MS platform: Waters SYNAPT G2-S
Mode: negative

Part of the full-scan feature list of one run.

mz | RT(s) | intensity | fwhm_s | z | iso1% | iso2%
381.163 | 821 | 1.1e3 | 116 | - | - | -
491.335 | 821 | 9.3e2 | 52 | 1 | 43 | -
491.319 | 821 | 9.0e2 | 29 | 1 | 40 | -
337.199 | 821 | 8.8e2 | 379 | - | - | -
658.356 | 821 | 7.7e2 | 64 | 1 | 53 | -
684.383 | 821 | 6.1e2 | 69 | - | - | -
599.493 | 821 | 5.5e2 | 87 | - | - | -
249.119 | 821 | 5.4e2 | 35 | - | - | -
730.388 | 821 | 5.2e2 | 69 | - | - | -
421.212 | 821 | 5.1e2 | 142 | - | - | -
385.183 | 821 | 5.0e2 | 69 | - | - | -
367.276 | 821 | 4.4e2 | 52 | - | - | -
499.340 | 821 | 4.0e2 | 139 | - | - | -
612.358 | 821 | 4.0e2 | 55 | - | - | -
295.179 | 821 | 3.8e2 | 43 | - | - | -
327.251 | 821 | 3.7e2 | 41 | - | - | -
365.143 | 821 | 3.6e2 | 128 | - | - | -
274.981 | 821 | 3.4e2 | 55 | - | - | -
625.429 | 821 | 3.2e2 | 29 | - | - | -
156.990 | 821 | 3.0e2 | 35 | - | - | -
283.263 | 824 | 3.8e3 | 41 | 1 | 26 | -
383.342 | 824 | 7.9e2 | 52 | - | - | -
533.358 | 824 | 6.8e2 | 29 | 1 | 41 | -
425.348 | 824 | 6.4e2 | 52 | - | - | -
279.233 | 824 | 6.4e2 | 81 | - | - | -
253.219 | 824 | 6.0e2 | 373 | - | - | -
505.331 | 824 | 5.9e2 | 35 | - | - | -
544.283 | 824 | 4.7e2 | 64 | - | - | -
731.390 | 824 | 4.3e2 | 61 | 1 | 47 | -
223.032 | 824 | 3.9e2 | 35 | - | - | -
631.455 | 824 | 3.9e2 | 40 | - | - | -
639.442 | 824 | 3.8e2 | 32 | - | - | -
443.284 | 824 | 3.7e2 | 340 | - | - | -
471.312 | 824 | 3.6e2 | 70 | - | - | -
585.331 | 824 | 3.6e2 | 67 | - | - | -
333.203 | 824 | 3.4e2 | 26 | - | - | -
623.535 | 824 | 3.3e2 | 12 | - | - | -
313.172 | 824 | 3.0e2 | 23 | - | - | -
281.248 | 827 | 1.8e3 | 43 | 1 | 26 | -
709.513 | 827 | 1.8e3 | 70 | - | - | -
266.152 | 827 | 1.2e3 | 384 | - | - | -
473.262 | 827 | 9.8e2 | 165 | 1 | 39 | -
369.292 | 827 | 7.1e2 | 52 | - | - | -
411.371 | 827 | 6.3e2 | 55 | - | - | -
479.352 | 827 | 6.1e2 | 46 | - | - | -
313.162 | 827 | 5.2e2 | 331 | - | - | -
519.347 | 827 | 5.0e2 | 32 | - | - | -
409.297 | 827 | 4.6e2 | 64 | - | - | -
397.356 | 827 | 4.4e2 | 46 | - | - | -
821.568 | 827 | 3.8e2 | 72 | - | - | -
395.304 | 827 | 3.5e2 | 23 | - | - | -
383.306 | 827 | 3.5e2 | 55 | - | - | -
395.233 | 827 | 3.2e2 | 174 | - | - | -
167.116 | 827 | 3.2e2 | 38 | - | - | -
383.178 | 830 | 5.2e3 | 46 | 1 | 33 | -
639.407 | 830 | 1.2e3 | 55 | - | - | -
772.430 | 830 | 7.2e2 | 75 | 1 | 71 | -
1064.558 | 830 | 6.9e2 | 296 | 1 | 45 | -
397.320 | 830 | 6.5e2 | 37 | - | - | -
683.378 | 830 | 5.5e2 | 72 | - | - | -
439.362 | 830 | 5.0e2 | 55 | - | - | -
381.363 | 830 | 4.8e2 | 87 | - | - | -
737.504 | 830 | 4.7e2 | 81 | 1 | 52 | -
298.155 | 830 | 4.4e2 | 157 | - | - | -
749.482 | 830 | 4.3e2 | 55 | - | - | -
489.302 | 830 | 4.2e2 | 75 | - | - | -
310.923 | 830 | 3.9e2 | 41 | - | - | -
724.454 | 830 | 3.8e2 | 168 | - | - | -
745.510 | 830 | 3.8e2 | 41 | - | - | -
527.286 | 830 | 3.5e2 | 43 | - | - | -
225.154 | 830 | 3.2e2 | 38 | - | - | -
343.207 | 830 | 3.2e2 | 87 | - | - | -
559.406 | 830 | 3.1e2 | 20 | - | - | -
295.153 | 830 | 3.1e2 | 50 | - | - | -
291.078 | 830 | 3.0e2 | 148 | - | - | -
726.574 | 833 | 1.4e3 | 20 | 1 | 53 | -
627.416 | 833 | 8.1e2 | 37 | - | - | -
481.404 | 833 | 6.9e2 | 78 | - | - | -
716.546 | 833 | 6.3e2 | 17 | 1 | 64 | -
653.456 | 833 | 6.0e2 | 35 | - | - | -
485.326 | 833 | 4.8e2 | 93 | - | - | -
794.553 | 833 | 4.5e2 | 35 | - | - | -
641.336 | 833 | 4.0e2 | 49 | - | - | -
795.556 | 833 | 3.9e2 | 52 | - | - | -
411.334 | 836 | 4.7e2 | 52 | - | - | -
966.580 | 836 | 4.6e2 | 78 | - | - | -
395.377 | 836 | 3.9e2 | 87 | - | - | -
735.490 | 836 | 3.7e2 | 50 | - | - | -
255.162 | 836 | 3.5e2 | 43 | - | - | -
337.163 | 836 | 3.3e2 | 64 | - | - | -
721.510 | 836 | 3.2e2 | 58 | - | - | -
612.277 | 836 | 3.0e2 | 254 | - | - | -
737.541 | 839 | 1.8e3 | 61 | 1 | 56 | 15
791.430 | 839 | 5.8e2 | 186 | 1 | 52 | -
788.915 | 844 | 8.5e2 | 165 | - | - | -
789.553 | 844 | 4.4e2 | 43 | - | - | -
654.528 | 844 | 3.8e2 | 46 | - | - | -
600.494 | 844 | 3.6e2 | 99 | - | - | -
637.548 | 847 | 5.3e3 | 17 | 1 | 46 | 12
695.499 | 847 | 2.0e3 | 81 | 1 | 50 | -
627.520 | 847 | 1.1e3 | 17 | 1 | 46 | -
640.410 | 847 | 5.6e2 | 55 | - | - | -
453.376 | 847 | 5.5e2 | 61 | - | - | -
423.405 | 847 | 4.0e2 | 29 | - | - | -
561.456 | 847 | 3.4e2 | 55 | - | - | -
342.194 | 847 | 3.4e2 | 67 | - | - | -
571.466 | 847 | 3.3e2 | 58 | - | - | -
774.429 | 847 | 2.9e2 | 78 | - | - | -
654.542 | 847 | 2.9e2 | 37 | - | - | -
723.527 | 850 | 1.5e3 | 70 | 1 | 52 | -
653.458 | 850 | 8.0e2 | 23 | - | - | -
279.162 | 850 | 7.8e2 | 373 | - | - | -
701.561 | 850 | 5.3e2 | 32 | - | - | -
467.390 | 850 | 4.3e2 | 78 | - | - | -
600.488 | 850 | 3.8e2 | 18 | - | - | -
552.470 | 850 | 3.3e2 | 41 | - | - | -
565.487 | 850 | 3.3e2 | 58 | - | - | -
603.428 | 850 | 2.9e2 | 52 | - | - | -
740.588 | 853 | 1.6e3 | 15 | 1 | 38 | -
667.471 | 853 | 1.1e3 | 66 | 1 | 40 | -
730.561 | 853 | 6.0e2 | 15 | - | - | -
808.564 | 853 | 6.0e2 | 148 | - | - | -
598.469 | 853 | 5.6e2 | 61 | 1 | 49 | -
731.563 | 853 | 4.8e2 | 15 | - | - | -
669.415 | 853 | 4.6e2 | 61 | - | - | -
736.427 | 853 | 3.9e2 | 35 | - | - | -
563.473 | 853 | 3.2e2 | 41 | - | - | -
377.150 | 853 | 3.1e2 | 99 | - | - | -
712.559 | 853 | 3.0e2 | 78 | - | - | -
714.574 | 856 | 1.0e3 | 41 | 1 | 56 | -
710.516 | 856 | 8.6e2 | 75 | - | - | -
582.494 | 856 | 5.6e2 | 69 | - | - | -
682.553 | 856 | 5.2e2 | 58 | 1 | 62 | -
693.487 | 856 | 5.0e2 | 107 | 1 | 52 | -
763.552 | 856 | 4.0e2 | 52 | 1 | 65 | -
325.160 | 856 | 3.6e2 | 29 | - | - | -
672.526 | 856 | 3.2e2 | 15 | - | - | -
602.495 | 856 | 2.9e2 | 20 | - | - | -
640.584 | 859 | 1.4e3 | 61 | 1 | 47 | -
599.493 | 859 | 7.5e2 | 44 | - | - | -
367.349 | 859 | 4.8e2 | 72 | - | - | -
705.497 | 862 | 5.2e2 | 99 | - | - | -
517.364 | 862 | 4.5e2 | 87 | - | - | -
529.398 | 862 | 3.5e2 | 53 | - | - | -
581.492 | 865 | 1.4e3 | 63 | - | - | -
681.485 | 865 | 1.4e3 | 69 | 1 | 51 | -
752.556 | 865 | 5.3e2 | 55 | - | - | -
654.562 | 865 | 5.2e2 | 52 | 1 | 51 | -
754.602 | 868 | 2.9e3 | 46 | 1 | 58 | -
744.574 | 868 | 1.3e3 | 35 | - | - | -
822.578 | 868 | 6.9e2 | 17 | 1 | 57 | -
699.584 | 868 | 4.5e2 | 69 | - | - | -
746.579 | 868 | 3.9e2 | 32 | - | - | -
495.418 | 868 | 3.6e2 | 72 | - | - | -
559.407 | 868 | 3.3e2 | 23 | - | - | -
708.565 | 868 | 3.2e2 | 32 | - | - | -
491.325 | 868 | 3.0e2 | 37 | - | - | -
697.502 | 868 | 3.0e2 | 72 | - | - | -
609.521 | 873 | 3.1e3 | 81 | 1 | 42 | 12
765.566 | 873 | 1.3e3 | 43 | 1 | 56 | -
691.490 | 873 | 9.2e2 | 104 | 1 | 55 | -
696.567 | 873 | 7.7e2 | 49 | - | - | -
666.562 | 873 | 6.4e2 | 52 | - | - | -
789.557 | 873 | 5.0e2 | 44 | 1 | 61 | 52
281.175 | 873 | 4.2e2 | 133 | - | - | -
686.541 | 873 | 3.5e2 | 69 | - | - | -
411.307 | 873 | 3.3e2 | 70 | - | - | -
841.504 | 873 | 3.3e2 | 113 | - | - | -
701.566 | 873 | 3.1e2 | 17 | - | - | -
706.501 | 873 | 3.1e2 | 52 | - | - | -
796.567 | 876 | 7.9e2 | 23 | - | - | -
601.494 | 879 | 3.9e2 | 38 | - | - | -
966.581 | 879 | 3.7e2 | 81 | - | - | -
666.016 | 879 | 3.0e2 | 215 | - | - | -
668.575 | 882 | 1.4e3 | 29 | 1 | 30 | -
751.554 | 882 | 7.6e2 | 67 | - | - | -
477.446 | 882 | 5.7e2 | 38 | - | - | -
954.575 | 882 | 3.8e2 | 55 | - | - | -
159.878 | 882 | 3.1e2 | 69 | - | - | -
286.144 | 882 | 3.0e2 | 18 | - | - | -
712.596 | 885 | 1.8e3 | 41 | 1 | 50 | -
728.586 | 885 | 1.5e3 | 55 | 1 | 70 | -
768.615 | 885 | 1.5e3 | 32 | 1 | 55 | -
758.588 | 885 | 4.9e2 | 29 | - | - | -
791.433 | 885 | 4.6e2 | 32 | - | - | -
351.212 | 885 | 4.6e2 | 366 | - | - | -
759.589 | 885 | 4.3e2 | 43 | - | - | -
836.593 | 885 | 3.8e2 | 20 | - | - | -
697.569 | 885 | 3.6e2 | 40 | - | - | -
817.578 | 885 | 3.2e2 | 52 | - | - | -
257.214 | 885 | 3.2e2 | 110 | - | - | -
742.602 | 888 | 1.6e3 | 38 | - | - | -
680.575 | 888 | 1.0e3 | 29 | 1 | 48 | -
698.581 | 888 | 7.9e2 | 58 | - | - | -
732.573 | 888 | 5.9e2 | 23 | 1 | 49 | -
664.581 | 888 | 5.5e2 | 23 | 1 | 49 | -
810.582 | 888 | 5.1e2 | 32 | - | - | -
702.566 | 888 | 4.4e2 | 38 | - | - | -
795.539 | 888 | 3.7e2 | 95 | - | - | -
341.137 | 888 | 3.4e2 | 58 | - | - | -
670.550 | 888 | 3.2e2 | 38 | - | - | -
405.254 | 888 | 3.0e2 | 32 | - | - | -
865.529 | 888 | 3.0e2 | 35 | - | - | -
912.539 | 888 | 3.0e2 | 35 | - | - | -
487.276 | 888 | 2.9e2 | 35 | - | - | -
731.474 | 891 | 8.4e3 | 29 | 1 | 48 | -
710.582 | 891 | 2.1e3 | 35 | 1 | 56 | -
700.556 | 891 | 1.0e3 | 26 | - | - | -
653.456 | 891 | 3.9e2 | 43 | - | - | -
736.428 | 891 | 2.9e2 | 107 | - | - | -
740.443 | 894 | 5.4e2 | 26 | - | - | -
313.198 | 894 | 3.2e2 | 134 | - | - | -
682.588 | 897 | 1.1e3 | 32 | 1 | 49 | -
759.561 | 897 | 3.6e2 | 87 | - | - | -
766.520 | 897 | 3.1e2 | 99 | - | - | -
694.587 | 902 | 1.9e3 | 37 | 1 | 52 | -
782.630 | 902 | 1.3e3 | 32 | - | - | -
746.588 | 902 | 1.2e3 | 29 | - | - | -
684.566 | 902 | 6.4e2 | 84 | 1 | 56 | -
772.603 | 902 | 5.6e2 | 32 | - | - | -
716.579 | 902 | 4.1e2 | 66 | - | - | -
794.595 | 902 | 4.1e2 | 23 | - | - | -
850.606 | 902 | 3.5e2 | 23 | - | - | -
756.615 | 905 | 2.6e3 | 29 | 1 | 53 | -
724.595 | 905 | 1.5e3 | 23 | 1 | 42 | -
777.545 | 905 | 8.3e2 | 32 | 1 | 62 | -
743.604 | 905 | 7.7e2 | 41 | - | - | -
341.191 | 905 | 6.4e2 | 163 | - | - | -
748.587 | 905 | 6.1e2 | 24 | - | - | -
840.501 | 905 | 4.5e2 | 145 | - | - | -
250.148 | 905 | 3.7e2 | 110 | - | - | -
753.492 | 905 | 3.1e2 | 125 | - | - | -
779.582 | 911 | 7.5e2 | 46 | - | - | -
686.571 | 911 | 5.0e2 | 23 | - | - | -
808.639 | 911 | 3.8e2 | 46 | - | - | -
143.998 | 911 | 3.0e2 | 151 | - | - | -
740.623 | 914 | 2.8e3 | 29 | 1 | 46 | -
696.603 | 914 | 1.8e3 | 26 | 1 | 55 | -
764.524 | 914 | 9.4e2 | 122 | - | - | -
730.596 | 914 | 9.2e2 | 26 | - | - | -
767.640 | 914 | 8.4e2 | 23 | - | - | -
796.642 | 914 | 7.3e2 | 32 | - | - | -
732.581 | 914 | 4.0e2 | 20 | - | - | -
912.530 | 914 | 3.2e2 | 93 | - | - | -
738.610 | 917 | 2.7e3 | 26 | 1 | 45 | -
770.630 | 917 | 1.8e3 | 26 | 1 | 62 | -
726.609 | 917 | 1.4e3 | 37 | - | - | -
708.602 | 917 | 1.2e3 | 26 | 1 | 52 | -
760.603 | 917 | 5.7e2 | 26 | 1 | 71 | -
692.608 | 917 | 5.6e2 | 23 | - | - | -
441.236 | 917 | 3.3e2 | 69 | - | - | -
477.304 | 917 | 3.2e2 | 52 | - | - | -
251.168 | 917 | 3.1e2 | 96 | - | - | -
381.182 | 917 | 3.0e2 | 23 | - | - | -
793.596 | 920 | 7.2e2 | 49 | 1 | 63 | -
730.589 | 920 | 5.4e2 | 35 | - | - | -
201.045 | 920 | 3.2e2 | 18 | - | - | -
822.654 | 923 | 3.9e2 | 38 | - | - | -
976.770 | 923 | 3.5e2 | 14 | - | - | -
223.138 | 923 | 3.2e2 | 58 | - | - | -
710.617 | 926 | 1.4e3 | 23 | 1 | 49 | -
780.651 | 926 | 7.1e2 | 26 | - | - | -
810.656 | 926 | 6.0e2 | 32 | - | - | -
700.588 | 926 | 4.7e2 | 23 | - | - | -
146.995 | 926 | 3.2e2 | 20 | - | - | -
341.136 | 926 | 3.0e2 | 23 | - | - | -
754.637 | 931 | 1.7e3 | 32 | - | - | -
763.521 | 931 | 1.4e3 | 134 | - | - | -
752.622 | 931 | 9.4e2 | 55 | - | - | -
723.619 | 931 | 8.4e2 | 29 | - | - | -
774.617 | 931 | 7.4e2 | 20 | 1 | 49 | -
765.521 | 931 | 5.8e2 | 145 | - | - | -
852.624 | 931 | 5.7e2 | 20 | - | - | -
866.524 | 931 | 3.4e2 | 139 | - | - | -
754.602 | 931 | 2.9e2 | 127 | - | - | -
784.644 | 934 | 2.4e3 | 23 | 1 | 47 | -
807.608 | 934 | 8.8e2 | 26 | 1 | 68 | -
836.669 | 934 | 5.8e2 | 41 | - | - | -
237.082 | 934 | 3.0e2 | 87 | - | - | -
251.132 | 934 | 3.0e2 | 58 | - | - | -
724.631 | 937 | 2.4e3 | 21 | - | - | -
722.615 | 937 | 1.0e3 | 26 | - | - | -
282.251 | 937 | 3.6e2 | 99 | - | - | -
806.664 | 937 | 3.2e2 | 32 | - | - | -
768.652 | 940 | 3.6e3 | 21 | 1 | 43 | 12
794.664 | 940 | 1.3e3 | 18 | 1 | 66 | -
758.623 | 940 | 9.1e2 | 24 | 1 | 49 | -
701.596 | 940 | 8.0e2 | 21 | - | - | -
744.606 | 940 | 5.5e2 | 29 | - | - | -
795.534 | 940 | 4.2e2 | 81 | - | - | -
811.660 | 940 | 2.9e2 | 29 | - | - | -
766.636 | 943 | 1.5e3 | 21 | - | - | -
798.657 | 943 | 1.2e3 | 18 | 1 | 64 | -
753.623 | 943 | 9.9e2 | 21 | - | - | -
736.629 | 943 | 8.8e2 | 18 | - | - | -
727.608 | 943 | 6.9e2 | 24 | 1 | 68 | -
836.637 | 943 | 5.2e2 | 18 | - | - | -
759.565 | 943 | 4.7e2 | 110 | - | - | -
1086.831 | 943 | 4.6e2 | 15 | - | - | -
323.184 | 943 | 3.5e2 | 370 | - | - | -
249.118 | 943 | 3.4e2 | 257 | - | - | -
838.681 | 943 | 3.0e2 | 24 | - | - | -
821.625 | 946 | 7.8e2 | 29 | 1 | 63 | -
954.574 | 946 | 6.3e2 | 99 | - | - | -
187.105 | 946 | 6.2e2 | 390 | - | - | -
849.651 | 949 | 4.3e2 | 29 | - | - | -
611.504 | 949 | 4.2e2 | 17 | - | - | -
820.676 | 949 | 4.2e2 | 23 | - | - | -
782.664 | 952 | 1.6e3 | 20 | 1 | 51 | -
738.645 | 952 | 1.3e3 | 20 | 1 | 48 | -
808.677 | 952 | 5.6e2 | 26 | - | - | -
788.629 | 952 | 4.0e2 | 15 | - | - | -
276.961 | 952 | 3.3e2 | 98 | - | - | -
812.672 | 955 | 1.4e3 | 20 | 1 | 68 | -
750.644 | 955 | 1.2e3 | 17 | - | - | -
802.643 | 955 | 4.8e2 | 20 | - | - | -
833.591 | 955 | 3.9e2 | 110 | - | - | -
57.988 | 955 | 3.8e2 | 49 | - | - | -
239.067 | 955 | 3.4e2 | 95 | - | - | -
835.638 | 959 | 6.3e2 | 26 | - | - | -
822.692 | 959 | 5.8e2 | 20 | - | - | -
910.729 | 959 | 4.2e2 | 40 | - | - | -
411.370 | 959 | 3.2e2 | 78 | - | - | -
805.563 | 963 | 3.9e3 | 107 | 1 | 53 | 31
796.680 | 963 | 2.7e3 | 12 | 1 | 55 | -
752.658 | 963 | 2.2e3 | 17 | 1 | 53 | 14
786.652 | 963 | 5.8e2 | 12 | - | - | -
742.627 | 963 | 5.0e2 | 20 | - | - | -
121.040 | 963 | 4.7e2 | 356 | - | - | -
378.909 | 963 | 4.0e2 | 17 | - | - | -
760.565 | 963 | 3.9e2 | 47 | - | - | -
802.658 | 963 | 3.5e2 | 26 | - | - | -
848.704 | 963 | 3.5e2 | 20 | - | - | -
834.691 | 963 | 3.4e2 | 17 | - | - | -
863.665 | 963 | 3.2e2 | 26 | - | - | -
229.149 | 963 | 3.0e2 | 44 | - | - | -
477.304 | 963 | 3.0e2 | 44 | - | - | -
729.625 | 966 | 3.6e3 | 23 | 1 | 50 | -
755.638 | 966 | 1.7e3 | 20 | 1 | 57 | -
781.650 | 966 | 6.9e2 | 20 | - | - | -
310.926 | 966 | 6.7e2 | 160 | - | - | -
826.687 | 966 | 4.6e2 | 12 | - | - | -
310.145 | 966 | 4.1e2 | 96 | - | - | -
220.970 | 966 | 3.4e2 | 40 | - | - | -
293.139 | 966 | 3.0e2 | 353 | - | - | -
298.954 | 966 | 3.0e2 | 44 | - | - | -
955.577 | 969 | 4.6e2 | 136 | 1 | 62 | -
341.200 | 969 | 4.0e2 | 15 | - | - | -
267.159 | 969 | 4.0e2 | 274 | - | - | -
836.704 | 969 | 3.6e2 | 12 | - | - | -
297.168 | 969 | 3.2e2 | 93 | - | - | -
598.468 | 969 | 3.1e2 | 93 | - | - | -
471.311 | 969 | 3.0e2 | 61 | - | - | -
766.672 | 972 | 1.2e3 | 12 | 1 | 50 | -
743.638 | 972 | 1.1e3 | 15 | - | - | -
717.626 | 972 | 6.8e2 | 15 | - | - | -
778.672 | 975 | 1.4e3 | 21 | - | - | -
810.693 | 975 | 1.1e3 | 15 | - | - | -
223.033 | 975 | 7.2e2 | 145 | - | - | -
253.146 | 975 | 5.2e2 | 248 | - | - | -
850.719 | 975 | 4.1e2 | 12 | - | - | -
157.910 | 975 | 3.0e2 | 61 | - | - | -
425.347 | 975 | 3.0e2 | 131 | - | - | -
1031.739 | 978 | 2.5e3 | 9 | - | - | -
731.474 | 978 | 1.5e3 | 17 | - | - | -
938.761 | 978 | 6.5e2 | 38 | - | - | -
865.521 | 978 | 5.3e2 | 131 | - | - | -
197.161 | 978 | 5.3e2 | 350 | - | - | -
836.554 | 978 | 5.2e2 | 107 | 1 | 68 | -
343.205 | 978 | 4.9e2 | 367 | - | - | -
315.250 | 978 | 4.0e2 | 356 | - | - | -
569.304 | 978 | 3.9e2 | 116 | - | - | -
309.203 | 978 | 3.8e2 | 274 | - | - | -
269.139 | 978 | 3.5e2 | 245 | - | - | -
151.049 | 978 | 3.5e2 | 194 | - | - | -
877.593 | 981 | 2.0e3 | 113 | - | - | -
731.640 | 981 | 1.9e3 | 17 | - | - | -
780.687 | 981 | 1.8e3 | 11 | - | - | -
264.162 | 981 | 1.1e3 | 367 | - | - | -
964.773 | 981 | 6.5e2 | 14 | - | - | -
835.551 | 981 | 5.8e2 | 128 | - | - | -
452.904 | 981 | 5.6e2 | 125 | - | - | -
348.946 | 981 | 4.3e2 | 212 | - | - | -
499.339 | 981 | 3.0e2 | 29 | - | - | -
757.653 | 984 | 3.1e3 | 14 | 1 | 45 | -
783.665 | 984 | 1.4e3 | 14 | - | - | -
341.195 | 984 | 5.0e2 | 26 | - | - | -
1055.777 | 984 | 4.9e2 | 17 | - | - | -
193.167 | 984 | 4.7e2 | 238 | - | - | -
292.946 | 984 | 4.7e2 | 232 | - | - | -
659.357 | 984 | 4.4e2 | 145 | - | - | -
325.160 | 984 | 4.2e2 | 90 | - | - | -
616.314 | 984 | 3.3e2 | 136 | - | - | -
272.232 | 984 | 3.1e2 | 93 | - | - | -
154.983 | 988 | 1.8e3 | 235 | - | - | -
715.423 | 988 | 9.3e2 | 394 | 1 | 40 | -
242.085 | 988 | 4.1e2 | 384 | - | - | -
293.210 | 988 | 3.5e2 | 127 | - | - | -
239.069 | 988 | 3.2e2 | 122 | - | - | -
305.173 | 988 | 3.1e2 | 35 | - | - | -
